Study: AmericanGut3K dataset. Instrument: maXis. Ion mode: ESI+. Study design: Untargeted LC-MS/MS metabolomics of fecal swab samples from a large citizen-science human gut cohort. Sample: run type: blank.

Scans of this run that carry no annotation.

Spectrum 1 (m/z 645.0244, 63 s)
206.945:61 293.774:66 352.946:68 369.890:95 418.193:68 461.781:71 474.342:55 484.932:66 519.167:76 533.749:66 546.981:87 573.288:74 606.233:82 641.514:100

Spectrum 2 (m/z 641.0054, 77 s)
186.964:34 371.365:49 444.787:39 457.061:69 490.873:46 493.068:38 507.362:54 546.794:46 562.005:39 583.979:43 601.554:34 602.010:36 634.446:36 641.014:100

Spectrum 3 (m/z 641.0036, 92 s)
154.103:89 320.859:44 321.202:49 352.938:51 369.966:29 458.315:42 460.796:55 552.960:31 600.826:38 621.080:75 641.010:100

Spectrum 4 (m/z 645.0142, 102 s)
312.890:17 360.993:19 431.760:18 440.808:15 470.925:17 484.293:15 517.428:22 532.710:17 543.279:15 592.579:18 600.419:32 605.249:23 640.562:20 645.019:100

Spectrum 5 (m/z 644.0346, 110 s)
242.007:70 254.926:50 362.870:61 485.823:66 495.096:36 544.994:66 556.698:41 575.224:61 589.404:61 602.009:41 603.015:55 613.715:75 640.001:41 641.023:100

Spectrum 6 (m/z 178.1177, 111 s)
91.033:18 119.049:100 131.001:26 149.012:21 150.012:13 158.980:30 167.018:16

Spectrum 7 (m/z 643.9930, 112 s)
269.928:28 304.920:54 335.971:42 359.778:40 362.855:30 436.241:32 552.082:28 555.624:51 583.215:44 598.652:54 602.014:100 641.003:44 641.492:51

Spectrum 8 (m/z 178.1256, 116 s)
103.023:8 119.049:10 124.113:4 142.965:4 150.006:6 153.953:4 167.018:8 178.123:100

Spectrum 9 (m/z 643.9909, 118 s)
293.938:100 344.838:71 369.870:71 370.954:69 385.718:74 385.748:74 506.801:77 508.262:91 541.894:71 578.726:91 603.393:97 622.019:71 640.997:71 641.513:86

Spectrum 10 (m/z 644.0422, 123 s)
171.952:47 269.940:42 328.038:56 328.952:42 408.854:71 409.832:60 413.973:56 442.799:44 460.016:100 526.890:71 568.903:58 602.033:91 639.950:56 641.021:56

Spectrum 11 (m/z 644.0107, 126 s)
157.052:7 216.859:7 245.958:7 313.821:9 367.033:6 441.878:6 469.923:6 512.206:7 602.027:12 610.941:5 616.424:8 628.802:8 641.010:11 644.009:100

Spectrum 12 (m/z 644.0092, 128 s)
343.026:8 360.872:10 426.823:8 457.693:8 457.808:9 483.748:8 512.313:9 564.813:8 567.003:9 591.896:8 624.053:12 641.008:20 641.997:9 644.001:100

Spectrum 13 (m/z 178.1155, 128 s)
91.055:60 114.972:34 119.047:100 124.119:23 136.933:29

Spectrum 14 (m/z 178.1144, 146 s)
91.053:36 116.002:68 117.065:40 119.051:100 154.950:31 155.969:29 169.001:24

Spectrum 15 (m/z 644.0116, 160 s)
170.980:7 214.989:7 311.950:8 339.225:9 354.941:7 376.868:7 401.005:12 404.902:7 477.295:11 547.912:10 578.617:9 602.016:9 641.504:22 644.009:100

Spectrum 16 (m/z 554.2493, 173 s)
169.081:37 186.994:41 210.901:37 227.019:49 313.042:47 472.830:38 484.858:49 488.801:38 495.218:42 496.489:44 502.303:42 514.054:52 536.035:38 554.253:100

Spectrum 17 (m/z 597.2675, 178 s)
241.013:8 326.959:15 351.041:11 395.065:12 421.313:12 455.008:10 456.888:11 494.505:7 528.789:8 558.898:8 559.389:8 569.881:10 581.670:10 597.276:100

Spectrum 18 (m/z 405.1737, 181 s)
81.034:10 209.079:8 307.996:11 309.068:8 311.847:11 337.208:11 352.891:10 362.993:10 364.063:9 377.873:9 378.009:8 382.886:8 386.958:10 405.172:100

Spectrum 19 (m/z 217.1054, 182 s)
78.005:10 133.936:5 151.940:6 163.115:7 174.956:6 212.961:5 217.104:100

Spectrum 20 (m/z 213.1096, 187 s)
125.976:5 132.890:18 149.939:5 169.974:9 170.953:8 176.070:10 176.942:5 186.977:7 188.927:5 193.927:8 195.115:5 213.109:100

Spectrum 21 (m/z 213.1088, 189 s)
79.053:10 95.085:8 123.080:8 125.985:7 135.116:8 143.997:13 152.988:7 162.005:6 194.119:10 213.110:100

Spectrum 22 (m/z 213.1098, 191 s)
149.936:11 150.899:6 188.917:6 191.043:5 210.896:7 211.021:7 213.108:100

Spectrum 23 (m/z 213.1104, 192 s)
125.985:6 133.085:8 149.937:6 206.988:6 213.108:100

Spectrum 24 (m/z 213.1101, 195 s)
125.101:10 132.891:5 135.082:9 149.938:8 155.013:6 162.007:9 170.957:7 171.103:6 172.956:20 207.029:8 211.069:12 213.107:100

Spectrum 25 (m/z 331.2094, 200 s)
162.975:3 172.947:3 198.993:4 227.062:3 244.043:4 253.879:4 265.083:4 269.005:5 296.270:4 311.237:5 312.971:6 327.004:6 329.187:22 331.210:100

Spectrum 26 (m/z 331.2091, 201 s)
145.993:6 205.003:6 207.121:6 273.193:8 274.938:6 295.086:5 296.982:5 308.898:7 311.186:6 311.782:6 329.137:6 329.189:12 329.249:5 331.210:100

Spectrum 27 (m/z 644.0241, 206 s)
136.918:69 142.946:71 160.925:80 270.865:66 272.154:100 282.830:63 311.940:74 353.183:71 431.275:91 460.958:80 544.998:86 613.020:91 641.005:86 641.501:91

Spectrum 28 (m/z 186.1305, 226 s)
103.059:9 118.007:10 126.955:7 127.093:12 133.065:9 136.988:7 145.105:13 151.061:9 163.116:100 165.985:7 171.102:6 174.066:9 181.126:37 186.133:14

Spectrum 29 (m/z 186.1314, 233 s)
75.022:7 81.014:13 93.038:8 127.101:10 128.096:6 132.956:5 145.098:13 146.064:9 163.086:10 163.114:100 180.000:5 181.122:59 181.952:15 186.130:12

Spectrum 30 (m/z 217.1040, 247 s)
84.958:6 97.988:6 142.998:12 155.004:7 169.986:7 176.107:7 176.940:8 217.106:100
